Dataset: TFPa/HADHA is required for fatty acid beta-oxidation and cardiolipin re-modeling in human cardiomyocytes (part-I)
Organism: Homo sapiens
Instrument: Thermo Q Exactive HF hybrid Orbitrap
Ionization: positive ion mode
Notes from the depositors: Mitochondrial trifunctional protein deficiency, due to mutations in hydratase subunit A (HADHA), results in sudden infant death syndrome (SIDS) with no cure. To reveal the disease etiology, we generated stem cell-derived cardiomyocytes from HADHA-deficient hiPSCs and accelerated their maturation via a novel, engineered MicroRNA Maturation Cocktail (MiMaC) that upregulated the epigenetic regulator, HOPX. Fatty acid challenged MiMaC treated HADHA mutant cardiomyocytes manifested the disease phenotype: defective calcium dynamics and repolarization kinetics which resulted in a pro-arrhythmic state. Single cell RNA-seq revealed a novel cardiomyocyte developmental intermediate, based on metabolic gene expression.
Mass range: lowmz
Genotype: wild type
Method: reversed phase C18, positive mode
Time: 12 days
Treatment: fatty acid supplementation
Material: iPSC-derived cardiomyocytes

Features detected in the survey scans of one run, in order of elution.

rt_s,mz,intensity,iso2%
303,167.0339,1.7e5,-
304,191.6364,1.0e6,-
304,129.1020,4.4e5,-
304,191.8822,4.0e5,-
304,230.1399,3.7e5,-
304,625.5180,3.5e5,-
304,191.8867,3.8e5,-
305,191.8962,1.3e6,-
305,793.1841,4.3e5,-
305,125.1073,3.6e5,-
305,191.8906,1.9e6,-
305,236.0738,5.7e5,-
306,784.4993,1.8e6,-
306,788.5975,1.2e6,-
306,191.0701,5.5e5,-
306,339.2897,5.2e5,-
306,762.5294,4.2e5,-
306,778.5658,3.7e5,-
306,793.5572,1.7e6,-
306,860.6151,7.4e5,-
307,796.5470,8.7e5,-
307,873.5844,6.3e5,-
307,613.5559,4.5e5,-
307,738.5059,2.4e5,-
307,156.1131,1.0e6,-
307,366.2637,1.8e6,-
307,517.4849,1.1e6,-
307,1052.7080,7.5e5,-
307,209.0808,5.8e5,-
307,531.5009,4.0e5,-
307,479.3927,3.5e5,-
307,772.5477,2.8e5,-
307,447.3469,1.7e5,-
308,836.5396,1.2e6,-
308,232.1194,1.0e6,-
308,800.5791,7.4e5,-
308,236.1675,5.1e5,-
308,187.0615,3.7e5,-
308,233.1120,3.7e5,-
308,203.6364,3.0e5,-
309,198.1497,1.3e6,-
309,198.3946,1.2e6,-
309,206.0893,7.9e5,-
309,198.4004,7.1e5,-
309,129.1021,6.1e5,-
309,736.5847,4.6e5,-
309,279.1520,3.9e5,-
309,185.6314,3.3e5,-
309,195.1227,3.0e5,-
309,188.0546,2.3e5,-
309,478.3888,8.9e5,-
309,380.2794,7.6e5,-
309,202.6464,6.0e5,-
309,202.6523,4.0e5,-
309,202.8976,3.1e5,-
309,492.4045,3.2e5,-
309,195.1573,2.8e5,-
309,185.6359,1.7e5,-
310,832.5819,1.3e6,-
310,764.5203,8.9e5,-
310,352.2481,3.2e5,-
310,350.2542,2.8e5,-
311,192.1439,2.1e6,-
311,192.1496,1.4e6,-
311,192.3948,1.1e6,-
311,720.5804,7.3e5,-
311,192.4004,6.6e5,-
311,171.1491,5.7e5,-
311,185.6401,5.5e5,-
311,124.0870,3.7e5,-
311,185.6452,3.1e5,-
311,170.0964,2.7e5,-
311,167.0339,2.6e5,-
311,130.1619,1.8e5,-
312,764.5565,1.6e6,-
312,144.1746,5.2e5,-
312,886.6313,4.3e5,-
312,436.3420,5.3e5,-
312,413.2663,3.1e5,-
312,282.2791,2.5e5,-
312,301.1407,9.9e5,-
312,325.2204,4.2e5,-
312,166.0975,3.4e5,-
312,762.6012,2.9e5,-
312,187.0574,2.3e5,-
313,860.6156,1.5e6,-
313,214.0775,9.0e5,-
313,214.1006,7.8e5,-
313,216.0951,6.6e5,-
313,911.5624,4.0e5,-
313,160.0228,3.3e5,-
313,200.0738,3.3e5,-
313,139.1229,3.1e5,-
313,258.0977,2.1e5,-
313,629.5504,2.0e6,16
313,906.6054,1.9e6,19
313,932.6218,1.3e6,20
313,655.5656,1.2e6,-
313,889.5791,9.8e5,-
313,217.0887,6.4e5,-
313,915.5964,5.3e5,-
313,233.1119,3.3e5,-
313,228.1049,2.8e5,-
313,242.1207,2.6e5,-
314,198.6478,1.3e6,-
314,198.6536,7.3e5,-
314,198.8986,6.6e5,-
314,214.1018,8.3e5,-
314,164.1362,3.9e5,-
314,214.1052,3.7e5,-
314,212.0739,3.5e5,-
314,674.5115,3.2e5,-
314,279.1498,1.8e5,-
315,159.0303,4.8e5,-
315,219.0474,4.6e5,-
315,579.5347,4.2e5,-
315,182.9033,1.6e6,-
315,183.1541,6.9e5,-
315,183.1489,1.1e6,-
315,728.5387,7.3e5,-
316,202.6464,2.0e6,-
316,202.6524,1.2e6,-
316,202.8972,9.6e5,-
316,583.5087,8.7e5,-
316,833.5856,8.0e5,-
316,811.6921,7.4e5,-
316,725.4556,6.7e5,-
316,202.9031,5.9e5,-
316,856.5895,4.2e5,-
316,196.1430,3.8e5,-
316,183.4001,2.3e5,-
316,737.0722,2.1e5,-
316,787.5940,1.2e6,-
317,181.1337,1.8e6,-
317,181.3793,1.2e6,-
317,181.3844,8.1e5,-
317,196.1479,3.0e5,-
317,181.6306,2.4e5,-
317,186.1444,2.1e5,-
317,725.5906,6.8e5,-
317,523.5194,6.1e5,-
317,186.1487,2.1e5,-
318,184.1403,1.3e6,-
318,792.5519,9.8e5,-
319,710.8468,1.2e6,-
319,759.5006,1.2e6,-
319,1180.9097,3.7e5,-
319,236.0739,7.4e5,-
319,745.5597,6.8e5,-
320,843.5836,7.0e5,-
320,739.5822,6.8e5,-
320,187.8883,6.8e5,-
320,866.5837,6.0e5,-
320,605.5504,2.0e6,-
320,882.6054,1.9e6,-
320,609.5241,5.4e5,-
321,187.6376,1.3e6,-
321,187.8832,1.0e6,-
321,865.5792,7.8e5,-
321,764.5421,6.1e5,-
321,783.6371,1.1e6,-
322,771.5747,1.0e6,-
323,755.8426,1.3e6,-
323,190.6495,2.0e6,-
323,786.8465,9.6e5,-
323,124.9998,1.3e6,-
323,736.5345,1.1e6,-
323,784.6379,6.8e5,-
323,778.5159,5.9e5,-
324,233.1122,3.2e5,-
324,787.9402,1.1e6,-
325,760.9584,1.3e6,-
327,794.6279,1.3e6,-
327,742.5384,1.8e6,-
327,232.1195,7.4e5,-
327,202.8971,2.1e6,-
327,605.5500,1.5e6,-
327,811.5134,1.4e6,-
327,202.9032,1.3e6,-
327,728.5493,1.0e6,-
329,758.5684,1.0e6,-
329,814.5553,4.8e5,-
329,813.5447,4.5e5,-
329,810.0938,2.7e5,-
329,809.6528,9.4e5,-
329,782.6068,6.1e5,-
329,281.1648,5.4e5,-
330,625.6240,7.4e5,-
330,785.0868,5.5e5,-
330,191.0702,5.4e5,-
330,830.6368,4.0e5,-
330,546.4885,3.6e5,-
330,436.3416,1.9e5,-
331,756.5914,4.0e5,-
331,279.1507,2.3e5,-
331,575.5220,3.8e5,-
331,122.6063,2.3e5,-
331,728.6039,8.8e5,-
331,209.0808,5.5e5,-
331,122.6039,4.0e5,-
